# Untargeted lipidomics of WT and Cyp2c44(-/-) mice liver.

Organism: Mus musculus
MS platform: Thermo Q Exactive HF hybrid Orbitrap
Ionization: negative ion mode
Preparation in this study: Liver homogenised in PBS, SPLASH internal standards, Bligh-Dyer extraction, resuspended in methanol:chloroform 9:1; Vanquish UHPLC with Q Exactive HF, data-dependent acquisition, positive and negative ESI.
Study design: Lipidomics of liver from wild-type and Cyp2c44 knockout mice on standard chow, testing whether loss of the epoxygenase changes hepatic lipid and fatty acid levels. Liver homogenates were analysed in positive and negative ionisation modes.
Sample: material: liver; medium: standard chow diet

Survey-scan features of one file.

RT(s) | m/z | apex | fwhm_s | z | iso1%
335 | 594.3417 | 2.8e5 | 7 | - | -
335 | 684.3740 | 8.1e4 | 8 | - | -
336 | 599.3203 | 9.7e5 | 5 | 1 | 32
336 | 584.3571 | 6.4e5 | 5 | 1 | 34
336 | 321.2442 | 3.2e5 | 8 | - | -
337 | 652.3833 | 1.1e6 | 6 | 1 | 39
337 | 524.3362 | 8.6e5 | 6 | 1 | 31
337 | 353.3068 | 8.0e5 | 6 | - | -
337 | 325.2181 | 6.0e5 | 5 | - | -
337 | 580.3261 | 4.9e5 | 6 | 1 | 28
337 | 654.3627 | 3.4e5 | 5 | - | -
337 | 524.3002 | 3.4e5 | 5 | - | -
337 | 769.3780 | 1.7e5 | 6 | - | -
337 | 492.3102 | 9.8e4 | 5 | - | -
337 | 299.2234 | 7.8e4 | 21 | - | -
338 | 650.3675 | 1.2e6 | 6 | 1 | 37
338 | 845.4674 | 7.3e5 | 6 | 1 | 55
338 | 588.3310 | 2.5e5 | 7 | - | -
338 | 642.3407 | 2.2e5 | 6 | - | -
338 | 367.2496 | 2.0e5 | 5 | - | -
338 | 932.5521 | 1.5e5 | 40 | - | -
338 | 523.3263 | 1.4e5 | 5 | - | -
338 | 658.3734 | 1.2e5 | 11 | - | -
338 | 417.2866 | 7.9e4 | 6 | - | -
340 | 668.3791 | 2.7e5 | 6 | 1 | 42
340 | 251.2019 | 1.8e5 | 5 | - | -
340 | 631.3426 | 1.8e5 | 5 | - | -
340 | 557.3637 | 1.7e5 | 5 | - | -
340 | 726.3967 | 1.3e5 | 17 | - | -
340 | 874.5129 | 1.2e5 | 17 | - | -
340 | 778.4522 | 1.1e5 | 5 | - | -
341 | 666.3981 | 1.0e6 | 6 | 1 | 35
341 | 676.4203 | 2.4e5 | 6 | - | -
341 | 714.3998 | 1.3e5 | 15 | - | -
341 | 623.3768 | 8.8e4 | 6 | - | -
341 | 758.4261 | 8.6e4 | 12 | - | -
342 | 680.3779 | 5.2e5 | 8 | 1 | 34
342 | 496.3052 | 2.9e5 | 5 | - | -
342 | 930.5376 | 2.6e5 | 52 | 1 | 53
342 | 978.5220 | 9.9e4 | 44 | 1 | 51
343 | 690.3992 | 1.2e6 | 9 | 1 | 39
343 | 576.3309 | 5.8e5 | 8 | 1 | 30
343 | 355.3226 | 4.8e5 | 8 | - | -
343 | 409.2605 | 3.4e5 | 5 | - | -
343 | 596.3212 | 2.9e5 | 9 | - | -
344 | 453.3593 | 1.2e6 | 6 | 1 | 31
344 | 525.4166 | 1.2e6 | 6 | 1 | 36
344 | 383.3175 | 1.2e6 | 6 | - | -
344 | 273.0983 | 1.1e6 | 6 | 1 | 16
344 | 397.2602 | 8.6e5 | 5 | - | -
344 | 231.0876 | 8.5e5 | 6 | - | -
344 | 245.1033 | 8.3e5 | 6 | - | -
344 | 473.2835 | 8.2e5 | 6 | 1 | 32
344 | 702.3604 | 7.7e5 | 5 | - | -
344 | 509.3853 | 7.2e5 | 6 | 1 | 41
344 | 664.4196 | 6.3e5 | 5 | - | -
344 | 483.3693 | 5.8e5 | 32 | 1 | 39
344 | 497.3856 | 5.7e5 | 6 | 1 | 31
344 | 713.3528 | 5.6e5 | 5 | - | -
344 | 539.3963 | 5.3e5 | 7 | 1 | 44
344 | 553.4121 | 4.8e5 | 7 | - | -
344 | 541.4121 | 4.8e5 | 7 | - | -
344 | 427.3434 | 4.7e5 | 8 | 1 | 27
344 | 287.1142 | 4.4e5 | 6 | - | -
344 | 525.3815 | 4.4e5 | 7 | - | -
344 | 413.3282 | 4.1e5 | 6 | - | -
344 | 413.3646 | 4.0e5 | 14 | - | -
344 | 451.3436 | 3.7e5 | 12 | - | -
344 | 537.4168 | 3.5e5 | 6 | - | -
344 | 565.4111 | 3.3e5 | 6 | - | -
344 | 495.3702 | 3.3e5 | 7 | - | -
344 | 586.3152 | 3.1e5 | 6 | - | -
344 | 385.2606 | 3.1e5 | 6 | - | -
344 | 479.3746 | 3.1e5 | 7 | - | -
344 | 485.3858 | 3.0e5 | 7 | - | -
344 | 569.4062 | 2.8e5 | 20 | 1 | 44
344 | 503.3157 | 2.7e5 | 6 | - | -
344 | 786.4574 | 2.7e5 | 14 | 1 | 40
344 | 389.1828 | 2.6e5 | 7 | - | -
344 | 389.2835 | 2.6e5 | 6 | - | -
344 | 622.3726 | 2.5e5 | 16 | - | -
344 | 471.3704 | 2.4e5 | 17 | - | -
344 | 613.4317 | 2.3e5 | 7 | - | -
344 | 555.4270 | 2.3e5 | 7 | - | -
344 | 581.4061 | 2.3e5 | 7 | - | -
344 | 433.2088 | 2.1e5 | 6 | - | -
344 | 599.4526 | 2.1e5 | 7 | - | -
344 | 549.4167 | 2.1e5 | 6 | - | -
344 | 371.1719 | 2.1e5 | 6 | - | -
344 | 537.3810 | 2.0e5 | 7 | - | -
344 | 511.3666 | 2.0e5 | 7 | - | -
344 | 477.2350 | 2.0e5 | 6 | - | -
344 | 369.2655 | 2.0e5 | 7 | - | -
344 | 669.4580 | 1.9e5 | 8 | - | -
344 | 627.4473 | 1.8e5 | 8 | - | -
344 | 507.3694 | 1.8e5 | 6 | - | -
344 | 217.1083 | 1.8e5 | 41 | - | -
344 | 341.2704 | 1.8e5 | 8 | - | -
344 | 440.3470 | 1.7e5 | 8 | - | -
344 | 599.4160 | 1.7e5 | 15 | - | -
344 | 497.3114 | 1.6e5 | 5 | - | -
344 | 674.3682 | 1.6e5 | 8 | - | -
344 | 651.4506 | 1.6e5 | 7 | - | -
344 | 247.1189 | 1.6e5 | 8 | - | -
344 | 584.4252 | 1.5e5 | 6 | - | -
344 | 405.1781 | 1.5e5 | 11 | - | -
344 | 357.1927 | 1.5e5 | 8 | - | -
344 | 651.4826 | 1.5e5 | 7 | - | -
344 | 275.1503 | 1.5e5 | 9 | - | -
344 | 621.4381 | 1.5e5 | 19 | - | -
344 | 908.5510 | 1.4e5 | 28 | - | -
344 | 269.1762 | 1.4e5 | 9 | - | -
344 | 655.4426 | 1.4e5 | 15 | - | -
344 | 570.4460 | 1.4e5 | 8 | - | -
344 | 513.3812 | 1.3e5 | 12 | - | -
344 | 667.4423 | 1.3e5 | 29 | - | -
344 | 425.2920 | 1.3e5 | 6 | - | -
344 | 567.3906 | 1.3e5 | 7 | - | -
344 | 257.0671 | 1.3e5 | 13 | - | -
344 | 543.4277 | 1.3e5 | 6 | - | -
344 | 381.3018 | 1.3e5 | 9 | - | -
344 | 413.1823 | 1.3e5 | 13 | - | -
344 | 723.5057 | 1.2e5 | 11 | - | -
344 | 657.4573 | 1.2e5 | 11 | - | -
344 | 613.4668 | 1.2e5 | 6 | - | -
344 | 309.1720 | 1.2e5 | 7 | - | -
344 | 385.1514 | 1.2e5 | 21 | - | -
344 | 371.2808 | 1.2e5 | 14 | - | -
344 | 283.1555 | 1.2e5 | 23 | - | -
344 | 363.1674 | 1.2e5 | 13 | - | -
344 | 293.1770 | 1.2e5 | 6 | - | -
344 | 371.1355 | 1.2e5 | 7 | - | -
344 | 405.2145 | 1.1e5 | 7 | - | -
344 | 345.1200 | 1.1e5 | 12 | - | -
344 | 692.3780 | 1.1e5 | 7 | - | -
344 | 297.1717 | 1.1e5 | 7 | - | -
344 | 654.4660 | 1.1e5 | 8 | - | -
344 | 612.4558 | 1.1e5 | 9 | - | -
344 | 725.4847 | 9.8e4 | 20 | - | -
344 | 646.3729 | 9.8e4 | 9 | - | -
345 | 702.3992 | 1.1e6 | 6 | 1 | 35
345 | 466.2943 | 1.0e6 | 8 | - | -
345 | 481.3903 | 7.9e5 | 7 | 1 | 31
345 | 231.9319 | 7.4e5 | 6 | - | -
345 | 493.3906 | 7.0e5 | 5 | 1 | 38
345 | 283.1920 | 5.7e5 | 6 | - | -
345 | 455.3755 | 5.4e5 | 6 | 1 | 28
345 | 347.2235 | 5.1e5 | 5 | - | -
345 | 580.3262 | 5.1e5 | 5 | - | -
345 | 411.2766 | 4.0e5 | 7 | - | -
345 | 446.1409 | 3.8e5 | 6 | - | -
345 | 425.3646 | 3.5e5 | 6 | - | -
345 | 579.4268 | 3.5e5 | 6 | 1 | 32
345 | 595.4220 | 3.0e5 | 8 | - | -
345 | 471.4062 | 2.9e5 | 6 | - | -
345 | 285.0985 | 2.9e5 | 7 | - | -
345 | 417.2868 | 2.8e5 | 5 | - | -
345 | 387.2034 | 2.8e5 | 6 | - | -
345 | 535.4006 | 2.7e5 | 6 | - | -
345 | 343.1407 | 2.7e5 | 6 | - | -
345 | 641.4632 | 2.7e5 | 6 | - | -
345 | 383.2812 | 2.5e5 | 6 | - | -
345 | 313.1304 | 2.4e5 | 7 | - | -
345 | 890.4663 | 2.3e5 | 43 | - | -
345 | 609.4373 | 2.3e5 | 8 | - | -
345 | 469.3913 | 2.3e5 | 7 | - | -
345 | 612.3304 | 2.3e5 | 9 | - | -
345 | 595.4579 | 2.0e5 | 6 | - | -
345 | 520.3045 | 2.0e5 | 6 | - | -
345 | 315.1096 | 2.0e5 | 7 | - | -
345 | 598.4404 | 2.0e5 | 7 | - | -
345 | 343.1769 | 2.0e5 | 7 | - | -
345 | 552.4359 | 2.0e5 | 6 | - | -
345 | 625.4312 | 1.9e5 | 7 | - | -
345 | 453.3958 | 1.8e5 | 7 | - | -
345 | 497.4210 | 1.8e5 | 6 | - | -
345 | 557.4070 | 1.7e5 | 7 | - | -
345 | 215.0566 | 1.7e5 | 6 | - | -
345 | 397.2964 | 1.6e5 | 7 | - | -
345 | 678.3992 | 1.6e5 | 6 | - | -
345 | 248.9607 | 1.6e5 | 7 | - | -
345 | 543.3916 | 1.6e5 | 9 | - | -
345 | 505.2665 | 1.6e5 | 5 | - | -
345 | 491.3745 | 1.5e5 | 8 | - | -
345 | 671.4734 | 1.5e5 | 7 | - | -
345 | 409.2971 | 1.4e5 | 6 | - | -
345 | 489.2708 | 1.4e5 | 7 | - | -
345 | 523.3658 | 1.4e5 | 6 | - | -
345 | 611.4884 | 1.4e5 | 5 | - | -
345 | 656.3573 | 1.4e5 | 14 | - | -
345 | 447.1884 | 1.4e5 | 8 | - | -
345 | 728.3794 | 1.3e5 | 8 | - | -
345 | 637.4327 | 1.3e5 | 7 | - | -
345 | 681.4583 | 1.3e5 | 7 | - | -
345 | 529.4123 | 1.3e5 | 8 | - | -
345 | 259.1552 | 1.3e5 | 42 | - | -
345 | 371.2083 | 1.3e5 | 7 | - | -
345 | 227.1292 | 1.2e5 | 47 | - | -
345 | 597.4724 | 1.2e5 | 6 | - | -
345 | 377.1830 | 1.2e5 | 7 | - | -
345 | 713.5209 | 1.2e5 | 8 | - | -
345 | 341.1252 | 1.1e5 | 14 | - | -
345 | 571.4230 | 1.1e5 | 24 | - | -
345 | 429.1774 | 1.1e5 | 9 | - | -
345 | 442.3628 | 1.1e5 | 14 | - | -
345 | 869.5028 | 1.1e5 | 13 | - | -
347 | 410.2743 | 7.6e5 | 3 | - | -
347 | 634.3912 | 3.9e5 | 5 | - | -
347 | 692.4127 | 3.6e5 | 7 | - | -
347 | 443.3024 | 2.5e5 | 5 | - | -
347 | 665.4637 | 9.4e4 | 32 | - | -
348 | 381.2652 | 1.9e5 | 5 | - | -
349 | 578.3458 | 3.3e5 | 5 | - | -
349 | 592.3258 | 3.2e5 | 9 | - | -
349 | 503.2510 | 1.6e5 | 11 | - | -
350 | 667.3081 | 3.8e5 | 5 | - | -
350 | 906.5380 | 3.5e5 | 30 | 1 | 47
350 | 701.3524 | 3.1e5 | 5 | - | -
350 | 683.3414 | 2.3e5 | 7 | - | -
351 | 602.3486 | 9.9e5 | 5 | 1 | 35
351 | 312.2553 | 4.0e5 | 5 | - | -
352 | 704.4146 | 8.3e5 | 6 | - | -
352 | 604.3256 | 6.4e5 | 7 | 1 | 34
352 | 590.3469 | 5.2e5 | 6 | - | -
352 | 680.4160 | 3.3e5 | 7 | 1 | 47
352 | 912.5272 | 2.1e5 | 44 | - | -
352 | 728.4150 | 1.3e5 | 19 | - | -
352 | 928.5217 | 1.3e5 | 17 | - | -
354 | 423.3488 | 7.5e5 | 7 | 1 | 28
354 | 614.3464 | 7.4e5 | 6 | 1 | 32
354 | 473.2835 | 3.9e5 | 6 | - | -
354 | 422.1414 | 2.8e5 | 5 | - | -
354 | 530.3705 | 2.7e5 | 6 | - | -
354 | 469.2808 | 1.4e5 | 6 | - | -
354 | 626.3310 | 1.3e5 | 6 | - | -
354 | 620.3571 | 1.2e5 | 8 | - | -
354 | 700.3854 | 1.1e5 | 8 | - | -
354 | 457.2813 | 1.1e5 | 7 | - | -
354 | 305.1250 | 1.1e5 | 56 | - | -
354 | 556.3878 | 1.0e5 | 9 | - | -
355 | 415.2710 | 1.2e6 | 5 | - | -
355 | 608.3206 | 9.0e5 | 8 | 1 | 29
355 | 493.3906 | 6.7e5 | 6 | - | -
355 | 604.3621 | 6.5e5 | 6 | 1 | 35
355 | 696.3732 | 5.5e5 | 6 | - | -
355 | 897.4931 | 4.3e5 | 8 | 1 | 55
355 | 715.3684 | 4.0e5 | 7 | 1 | 34
355 | 792.4684 | 3.6e5 | 8 | 1 | 46
355 | 503.3520 | 3.1e5 | 7 | - | -
355 | 710.3898 | 3.0e5 | 5 | - | -
355 | 580.3624 | 2.9e5 | 6 | 1 | 56
355 | 265.1485 | 1.8e5 | 5 | - | -
355 | 600.3860 | 1.6e5 | 5 | - | -
355 | 427.3796 | 1.4e5 | 5 | - | -
355 | 541.2842 | 1.2e5 | 10 | - | -
355 | 874.5137 | 1.2e5 | 17 | - | -
355 | 274.1015 | 1.2e5 | 13 | - | -
355 | 269.1398 | 1.0e5 | 14 | - | -
355 | 834.4772 | 9.6e4 | 16 | - | -
355 | 656.4811 | 9.6e4 | 9 | - | -
355 | 672.3882 | 9.3e4 | 9 | - | -
355 | 489.2350 | 9.2e4 | 7 | - | -
355 | 982.4771 | 8.4e4 | 6 | - | -
355 | 343.2134 | 7.8e4 | 8 | - | -
356 | 462.2998 | 5.2e5 | 7 | - | -
356 | 233.1549 | 8.3e4 | 11 | - | -
357 | 716.4149 | 7.7e5 | 6 | 1 | 43
357 | 622.3363 | 5.1e5 | 7 | 1 | 27
357 | 628.3625 | 4.4e5 | 6 | - | -
357 | 757.4146 | 3.5e5 | 9 | 1 | 52
357 | 550.3162 | 1.5e5 | 6 | - | -
357 | 848.5307 | 1.5e5 | 9 | - | -
358 | 914.5424 | 7.0e5 | 31 | - | -
358 | 904.5212 | 2.1e5 | 23 | 1 | 55
358 | 771.4651 | 2.0e5 | 5 | - | -
358 | 706.4286 | 1.9e5 | 12 | - | -
358 | 946.5319 | 1.6e5 | 41 | 1 | 61
358 | 922.5336 | 1.4e5 | 27 | - | -
358 | 920.5145 | 9.0e4 | 16 | - | -
359 | 387.2759 | 1.1e6 | 5 | 1 | 23
359 | 343.2496 | 4.1e5 | 6 | - | -
359 | 367.3222 | 2.5e5 | 7 | - | -
359 | 640.3629 | 2.4e5 | 11 | - | -
359 | 714.4000 | 1.3e5 | 7 | - | -
359 | 669.4215 | 1.2e5 | 12 | - | -
359 | 682.3959 | 1.1e5 | 6 | - | -
359 | 856.5019 | 9.7e4 | 16 | - | -
359 | 671.4728 | 9.0e4 | 8 | - | -
360 | 559.3211 | 9.0e5 | 5 | - | -
360 | 736.4056 | 2.8e5 | 7 | - | -
360 | 686.3817 | 2.4e5 | 5 | - | -
360 | 463.2915 | 1.9e5 | 7 | - | -
360 | 408.1607 | 1.9e5 | 5 | - | -
360 | 401.2918 | 1.1e5 | 9 | - | -
360 | 225.1136 | 9.7e4 | 16 | - | -
360 | 341.2337 | 9.7e4 | 10 | - | -
360 | 663.4844 | 9.3e4 | 8 | - | -
362 | 603.3544 | 4.9e5 | 6 | - | -
362 | 464.3146 | 4.9e5 | 6 | - | -
362 | 812.4697 | 1.0e5 | 17 | - | -
362 | 872.4935 | 8.5e4 | 14 | - | -
363 | 704.4146 | 8.5e5 | 8 | 1 | 38
363 | 492.3104 | 2.8e5 | 6 | - | -
363 | 917.5617 | 1.1e5 | 16 | - | -
366 | 425.3282 | 1.1e6 | 5 | 1 | 36
366 | 299.2598 | 9.7e5 | 9 | - | -
366 | 739.3684 | 8.2e5 | 6 | - | -
366 | 479.3750 | 7.9e5 | 5 | - | -
366 | 618.3434 | 7.7e5 | 9 | - | -
366 | 397.3326 | 6.3e5 | 14 | - | -
366 | 642.3777 | 5.3e5 | 7 | - | -
366 | 593.4425 | 5.1e5 | 7 | - | -
366 | 628.3612 | 4.6e5 | 5 | - | -
366 | 465.3952 | 4.5e5 | 8 | - | -
366 | 683.4740 | 3.0e5 | 7 | - | -
366 | 503.2504 | 2.9e5 | 7 | - | -
366 | 397.2600 | 2.5e5 | 7 | - | -
366 | 692.3783 | 2.4e5 | 12 | - | -
366 | 521.3856 | 2.3e5 | 7 | - | -
366 | 341.1610 | 2.3e5 | 8 | - | -
366 | 385.1512 | 2.2e5 | 8 | - | -
366 | 301.1667 | 2.0e5 | 11 | - | -
367 | 682.3714 | 1.3e6 | 4 | - | -
367 | 273.0983 | 1.2e6 | 10 | - | -
367 | 539.4325 | 1.2e6 | 7 | 1 | 42
367 | 511.4008 | 1.2e6 | 8 | 1 | 31
367 | 523.4009 | 1.2e6 | 7 | 1 | 37
367 | 636.3508 | 1.2e6 | 4 | 1 | 38
367 | 567.4269 | 1.0e6 | 8 | 1 | 42
367 | 581.4423 | 9.7e5 | 8 | 1 | 32
367 | 245.1032 | 9.6e5 | 9 | - | -
367 | 509.3853 | 9.6e5 | 8 | 1 | 40
367 | 606.3411 | 9.2e5 | 4 | - | -
367 | 565.4473 | 9.1e5 | 8 | 1 | 31
367 | 842.4826 | 9.0e5 | 8 | 1 | 43
367 | 479.2791 | 8.9e5 | 4 | - | -
367 | 730.4302 | 8.5e5 | 5 | - | -
367 | 537.4167 | 8.3e5 | 5 | 1 | 35
367 | 453.3592 | 8.0e5 | 7 | - | -
367 | 541.4120 | 8.0e5 | 7 | 1 | 22
367 | 592.3256 | 8.0e5 | 5 | - | -
367 | 858.4766 | 7.7e5 | 7 | 1 | 47
367 | 507.4058 | 7.6e5 | 5 | 1 | 32
367 | 483.3698 | 7.3e5 | 7 | 1 | 31
367 | 549.4167 | 7.3e5 | 5 | - | -
367 | 632.3571 | 7.0e5 | 10 | - | -
367 | 677.4558 | 6.7e5 | 4 | - | -
367 | 824.4730 | 6.7e5 | 8 | 1 | 44
367 | 597.4379 | 6.7e5 | 7 | 1 | 39
367 | 639.4839 | 6.6e5 | 8 | 1 | 35
367 | 583.4220 | 6.6e5 | 7 | - | -
367 | 674.3678 | 6.6e5 | 7 | - | -
367 | 569.4420 | 6.6e5 | 8 | 1 | 41
367 | 630.3413 | 6.5e5 | 4 | - | -
367 | 565.4111 | 6.3e5 | 4 | - | -
367 | 473.2831 | 6.3e5 | 7 | - | -
367 | 535.4372 | 6.2e5 | 7 | - | -
367 | 493.3903 | 6.1e5 | 7 | 1 | 44
367 | 469.3174 | 6.1e5 | 5 | - | -
367 | 403.1974 | 6.0e5 | 7 | - | -
367 | 595.4577 | 5.9e5 | 7 | - | -
367 | 567.4626 | 5.9e5 | 8 | - | -
367 | 637.4683 | 5.7e5 | 7 | 1 | 35
367 | 579.4268 | 5.6e5 | 5 | - | -
367 | 413.2918 | 5.6e5 | 5 | - | -
367 | 497.3856 | 5.5e5 | 8 | - | -
367 | 553.4122 | 5.5e5 | 7 | 1 | 53
367 | 607.4577 | 5.4e5 | 5 | - | -
367 | 611.4529 | 5.4e5 | 8 | 1 | 47
367 | 315.1459 | 5.4e5 | 8 | - | -
367 | 627.4839 | 5.3e5 | 7 | - | -
367 | 738.4221 | 5.3e5 | 7 | - | -
367 | 287.1142 | 5.3e5 | 9 | - | -
367 | 513.4165 | 5.3e5 | 7 | - | -
367 | 539.3966 | 5.2e5 | 8 | - | -
367 | 844.4990 | 5.2e5 | 13 | 1 | 65
367 | 385.2608 | 5.1e5 | 5 | - | -
367 | 301.1297 | 5.0e5 | 8 | - | -
367 | 886.5096 | 5.0e5 | 22 | 1 | 69
367 | 497.4221 | 5.0e5 | 10 | 1 | 44
367 | 884.4931 | 5.0e5 | 8 | 1 | 53
367 | 409.3324 | 4.9e5 | 5 | - | -
367 | 621.4735 | 4.9e5 | 7 | - | -
367 | 285.0984 | 4.9e5 | 7 | - | -
367 | 345.1564 | 4.8e5 | 8 | - | -
367 | 479.3012 | 4.8e5 | 5 | - | -
367 | 495.3708 | 4.8e5 | 4 | - | -
367 | 623.4530 | 4.7e5 | 8 | 1 | 48
367 | 897.4942 | 4.7e5 | 5 | 1 | 58
367 | 681.4941 | 4.6e5 | 8 | - | -
367 | 527.4325 | 4.4e5 | 8 | - | -
367 | 555.4276 | 4.3e5 | 8 | - | -
367 | 653.4632 | 4.3e5 | 8 | - | -
367 | 593.4785 | 4.2e5 | 7 | - | -
367 | 441.3592 | 4.2e5 | 8 | - | -
367 | 359.1718 | 4.2e5 | 9 | - | -
367 | 683.5099 | 4.2e5 | 8 | - | -
367 | 375.1672 | 4.2e5 | 9 | - | -
367 | 429.2862 | 4.1e5 | 5 | - | -
367 | 711.5047 | 4.1e5 | 5 | - | -
